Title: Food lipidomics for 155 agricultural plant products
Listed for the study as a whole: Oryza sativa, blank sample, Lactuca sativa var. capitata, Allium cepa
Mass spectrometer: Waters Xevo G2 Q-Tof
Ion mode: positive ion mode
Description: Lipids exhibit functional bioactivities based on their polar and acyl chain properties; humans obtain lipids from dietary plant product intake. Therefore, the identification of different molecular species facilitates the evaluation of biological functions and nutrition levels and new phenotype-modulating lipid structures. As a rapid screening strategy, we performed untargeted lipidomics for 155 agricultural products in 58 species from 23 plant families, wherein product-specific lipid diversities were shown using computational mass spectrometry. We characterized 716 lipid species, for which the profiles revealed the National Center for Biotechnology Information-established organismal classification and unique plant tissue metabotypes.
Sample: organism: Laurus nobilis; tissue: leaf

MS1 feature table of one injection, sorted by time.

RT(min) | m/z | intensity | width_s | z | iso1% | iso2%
3.82 | 1523.0105 | 9.1e2 | 7 | - | - | -
3.82 | 821.5921 | 8.9e2 | 13 | - | - | -
3.82 | 627.5511 | 6.0e2 | 13 | - | - | -
3.82 | 167.0358 | 4.2e2 | 15 | - | - | -
3.82 | 927.5184 | 4.2e2 | 17 | - | - | -
3.85 | 743.5278 | 2.4e3 | 17 | - | - | -
3.89 | 730.5357 | 2.3e3 | 13 | - | - | -
3.89 | 710.4898 | 7.0e2 | 15 | - | - | -
3.89 | 711.4717 | 4.7e2 | 18 | - | - | -
3.92 | 391.2797 | 1.2e3 | 20 | - | - | -
3.96 | 184.0728 | 5.9e2 | 9 | - | - | -
3.99 | 425.4318 | 2.3e3 | 11 | - | - | -
3.99 | 717.5172 | 1.6e3 | 9 | - | - | -
3.99 | 1513.1012 | 1.1e3 | 9 | - | - | -
3.99 | 1519.0679 | 9.4e2 | 9 | - | - | -
4.03 | 705.5225 | 2.0e3 | 7 | - | - | -
4.03 | 814.6031 | 1.9e3 | 13 | - | - | -
4.03 | 751.5311 | 1.2e3 | 11 | - | - | -
4.07 | 435.4174 | 2.5e3 | 14 | - | - | -
4.07 | 822.5877 | 1.4e3 | 9 | - | - | -
4.07 | 840.6173 | 1.4e3 | 8 | - | - | -
4.07 | 713.5007 | 1.2e3 | 25 | - | - | -
4.07 | 553.4360 | 4.7e2 | 14 | - | - | -
4.10 | 465.4655 | 1.2e3 | 14 | - | - | -
4.10 | 431.3726 | 7.3e2 | 12 | - | - | -
4.10 | 190.9561 | 6.9e2 | 29 | - | - | -
4.10 | 427.3693 | 5.9e2 | 14 | - | - | -
4.13 | 972.6557 | 8.4e2 | 16 | - | - | -
4.13 | 734.5475 | 8.0e2 | 10 | - | - | -
4.13 | 187.1475 | 3.8e2 | 42 | - | - | -
4.16 | 754.5569 | 2.6e3 | 6 | - | - | -
4.16 | 728.5214 | 1.3e3 | 8 | - | - | -
4.16 | 203.1783 | 5.5e2 | 18 | - | - | -
4.16 | 842.6959 | 5.4e2 | 12 | - | - | -
4.19 | 1538.1228 | 2.6e3 | 10 | 1 | 46 | -
4.19 | 758.7035 | 1.4e3 | 9 | - | - | -
4.19 | 713.4745 | 7.5e2 | 16 | - | - | -
4.19 | 574.4962 | 7.3e2 | 20 | - | - | -
4.19 | 339.2854 | 5.9e2 | 18 | - | - | -
4.19 | 601.5197 | 5.9e2 | 24 | - | - | -
